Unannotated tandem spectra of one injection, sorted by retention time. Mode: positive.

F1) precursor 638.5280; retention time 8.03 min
97.100,2
133.088,7
134.063,2
134.093,2
177.110,6
221.141,7
227.200,3
339.328,5
340.321,2
371.226,9
372.236,2
383.363,4
384.352,3
427.376,2
516.420,3
533.445,3
561.196,2
577.462,2
621.494,40
622.499,29
623.499,5
638.519,100

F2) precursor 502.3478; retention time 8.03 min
133.089,8
141.115,6
158.084,6
173.154,6
177.116,6
195.118,16
266.187,6
281.216,6
314.276,6
317.106,7
339.279,7
405.357,100
406.355,29
407.366,12
421.238,7
422.388,8
423.383,8
424.394,6
441.269,7
461.347,6
470.303,6
500.448,6

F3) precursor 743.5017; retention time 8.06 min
115.114,45
125.093,40
174.172,42
185.131,42
231.200,36
235.156,45
245.857,36
269.718,44
291.220,36
302.227,36
354.301,38
380.369,42
399.281,45
399.342,40
459.218,100
460.212,40
482.374,36
523.092,42
647.457,40
656.402,42
722.510,58
741.454,49

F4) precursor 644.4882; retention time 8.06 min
110.068,14
133.082,12
142.056,12
187.146,14
189.153,12
222.024,15
245.044,12
252.087,13
253.098,14
257.099,12
360.953,12
365.325,12
369.888,12
492.844,12
609.408,12
634.922,11
642.478,9
644.480,100

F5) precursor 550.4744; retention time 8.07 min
125.135,5
133.086,16
134.087,5
141.167,4
177.112,15
265.164,4
283.173,16
284.178,4
371.239,3
382.781,4
383.348,5
421.499,3
471.364,11
489.414,8
527.993,5
533.441,100
534.445,36
535.448,9
536.991,5
538.001,4
548.459,4
550.468,44

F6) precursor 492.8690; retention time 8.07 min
115.076,23
115.113,19
117.090,15
173.154,100
175.132,13
214.152,17
231.193,36
243.176,38
269.718,18
289.235,23
298.738,15
301.217,23
330.233,20
359.255,14
481.873,68
482.373,46
482.875,16
484.348,87
484.850,61
485.356,21
490.382,26
490.883,23

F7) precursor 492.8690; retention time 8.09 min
115.112,30
117.091,25
173.153,90
174.157,28
214.153,25
231.194,85
233.175,17
241.197,18
243.176,32
251.190,19
269.716,19
272.198,35
289.234,33
447.299,24
481.872,100
482.370,94
482.877,41
484.346,93
484.847,87
485.347,26
490.394,29
490.888,29

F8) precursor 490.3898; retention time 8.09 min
115.110,20
173.151,37
194.943,8
214.154,16
232.194,9
269.717,15
270.222,13
272.197,12
272.702,10
289.240,9
298.741,12
301.216,10
311.214,10
313.271,12
356.776,10
405.210,10
453.355,8
481.871,100
482.373,69
482.874,18
484.348,45
484.849,33

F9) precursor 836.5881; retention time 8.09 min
93.072,7
127.033,7
133.086,6
195.039,6
241.945,7
253.162,8
283.262,7
311.289,17
312.298,9
328.918,6
359.926,7
409.142,6
430.118,7
451.104,7
500.808,7
507.289,6
819.587,6
832.615,12
833.287,6
833.625,7
834.606,9
836.577,100

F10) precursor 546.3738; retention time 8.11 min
117.038,6
121.064,8
133.084,6
139.030,7
139.149,6
141.115,7
151.100,6
168.060,7
225.119,6
239.149,8
267.259,6
283.176,13
339.320,13
414.661,7
449.384,100
450.382,11
466.409,32
467.412,10
489.418,6
533.437,27
538.879,6
543.391,14

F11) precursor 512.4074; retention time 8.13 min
121.103,14
123.043,11
123.940,10
179.140,11
189.006,10
283.255,8
305.148,11
311.298,18
377.196,12
463.314,9
473.265,12
490.821,10
497.414,13
504.320,11
512.401,100

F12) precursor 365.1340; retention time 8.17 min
163.145,6
229.197,6
247.249,7
365.133,100

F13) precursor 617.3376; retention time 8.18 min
116.984,5
185.082,4
214.112,5
214.962,5
292.246,4
296.855,4
331.166,5
341.163,5
341.229,5
355.073,4
356.085,5
425.333,4
427.375,5
440.296,5
478.830,4
513.376,4
534.163,5
538.467,6
575.426,6
614.488,7
615.444,100
617.329,45

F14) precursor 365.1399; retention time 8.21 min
363.268,100

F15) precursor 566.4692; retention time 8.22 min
133.086,11
182.087,4
195.103,4
292.946,4
301.902,4
309.193,4
311.293,100
312.296,35
313.299,5
314.290,5
355.283,4
355.314,4
365.190,4
402.369,4
427.341,4
444.377,5
549.436,46
550.444,11
551.440,9
563.354,4
564.427,4
566.465,27

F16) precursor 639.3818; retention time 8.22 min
221.134,4
295.681,2
353.217,3
358.265,3
377.805,4
386.833,3
399.814,3
515.389,4
555.474,3
556.465,3
559.417,100
560.418,23
561.424,7
591.461,3
595.452,3
608.385,3
609.143,3
628.955,4
629.451,6
629.953,5
630.486,3
637.461,11

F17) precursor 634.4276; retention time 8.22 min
93.072,8
101.094,9
117.093,8
133.085,12
157.108,9
211.117,9
281.246,8
301.211,9
327.211,8
361.285,8
377.808,9
385.362,10
537.436,54
538.438,19
539.435,11
554.462,100
555.462,50
559.413,44
618.596,8
628.966,21
629.460,11
631.440,12

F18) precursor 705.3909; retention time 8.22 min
102.066,3
126.002,3
162.096,3
199.170,3
239.088,6
249.154,3
265.098,5
283.116,5
322.288,3
327.133,3
365.135,4
405.308,4
498.385,3
537.389,4
585.434,17
586.433,13
601.431,3
605.455,8
625.426,4
691.072,4
703.517,4
705.384,100

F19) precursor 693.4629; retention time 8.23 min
107.083,4
195.144,4
211.094,3
212.095,4
215.137,4
221.133,5
265.160,5
338.096,5
397.215,3
398.230,7
416.236,3
417.232,6
443.372,4
484.382,7
572.407,4
655.467,5
685.970,4
687.012,4
690.738,4
691.447,7
691.526,6
693.454,100

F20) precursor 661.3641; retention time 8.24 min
123.115,2
142.936,3
158.957,2
195.058,3
231.024,2
239.088,7
243.120,3
265.104,5
277.258,2
371.227,3
497.383,2
498.372,2
537.361,2
541.408,15
542.416,3
543.422,2
558.401,2
581.456,3
582.497,4
583.482,2
641.466,2
661.355,100

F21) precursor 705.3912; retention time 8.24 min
109.065,3
113.096,3
125.055,3
135.038,3
142.936,5
217.101,3
227.202,4
239.085,4
243.118,3
287.142,6
298.008,3
493.344,5
541.401,3
585.433,41
586.436,11
587.428,4
588.433,4
604.459,4
605.440,3
625.425,4
703.478,3
705.381,100

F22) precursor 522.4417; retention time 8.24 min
115.113,15
173.153,12
174.160,10
185.140,8
214.152,12
231.198,8
243.175,12
269.719,9
311.292,100
312.297,23
429.280,9
505.410,23
506.416,8
510.889,31
511.391,33
511.890,11
512.386,8
513.365,40
513.868,29
519.408,14
519.898,15
520.409,10

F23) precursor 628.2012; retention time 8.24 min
223.062,34
225.044,24
227.040,14
267.001,15
281.052,22
283.033,18
285.008,18
286.007,10
297.083,19
299.070,27
300.064,11
355.069,28
356.069,15
371.103,100
372.099,43
373.093,16
374.094,11
431.084,11
445.125,18
446.115,16
626.493,13
626.508,11

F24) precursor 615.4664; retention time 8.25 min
102.064,70
133.088,51
155.180,51
235.131,62
309.998,54
340.326,65
342.696,59
345.222,51
401.285,51
412.365,51
423.291,62
495.226,73
525.299,54
537.427,89
573.411,54
600.421,54
606.939,78
607.448,86
608.440,59
609.415,51
613.403,100
613.455,92

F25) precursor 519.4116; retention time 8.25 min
115.111,15
117.090,12
173.153,35
214.155,6
231.197,21
233.173,12
243.177,12
269.720,14
272.202,10
289.239,11
298.741,12
299.241,10
299.738,6
301.220,10
311.294,9
327.767,11
510.892,100
511.393,62
511.895,14
513.367,37
513.873,26
514.375,10

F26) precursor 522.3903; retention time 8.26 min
115.111,49
117.090,11
173.153,42
214.153,16
233.175,10
243.175,13
289.237,10
301.220,13
311.292,39
327.758,13
505.406,10
510.887,71
511.393,46
511.895,23
513.370,76
513.871,26
514.374,24
519.407,55
519.908,36
520.312,10
520.408,24
522.384,100

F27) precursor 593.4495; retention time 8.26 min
111.111,5
133.085,24
135.117,6
177.116,7
178.114,7
199.131,5
279.184,5
285.286,5
402.864,6
459.291,6
464.825,6
465.872,5
471.364,7
482.409,6
556.287,6
578.225,6
584.926,18
585.429,12
587.392,12
588.402,6
591.373,10
593.441,100

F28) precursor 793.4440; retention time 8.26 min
107.083,5
151.027,6
166.128,6
177.120,6
187.075,8
187.162,6
199.122,7
239.080,5
313.012,6
330.192,8
437.248,6
476.423,8
487.404,6
592.763,6
673.486,54
674.491,14
675.497,6
692.503,14
693.496,11
694.529,9
791.559,7
793.433,100

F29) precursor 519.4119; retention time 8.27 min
115.111,20
117.091,9
173.153,45
175.131,6
214.155,9
231.194,15
233.174,6
243.173,11
269.720,14
272.198,10
289.237,5
298.740,8
299.239,6
327.761,8
510.891,100
511.394,55
511.891,19
512.397,7
513.368,32
513.871,24
514.370,7
519.405,48

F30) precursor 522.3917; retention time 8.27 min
115.113,25
117.090,26
173.153,57
175.132,14
214.152,36
231.196,13
233.173,24
243.173,16
269.722,16
270.218,15
272.194,13
301.213,20
510.892,100
511.393,92
511.896,31
512.396,18
513.368,89
513.869,75
514.369,22
519.406,39
519.906,57
520.404,32

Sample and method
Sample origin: Homo sapiens
Mass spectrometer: maXis
Run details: material: skin swab
Project: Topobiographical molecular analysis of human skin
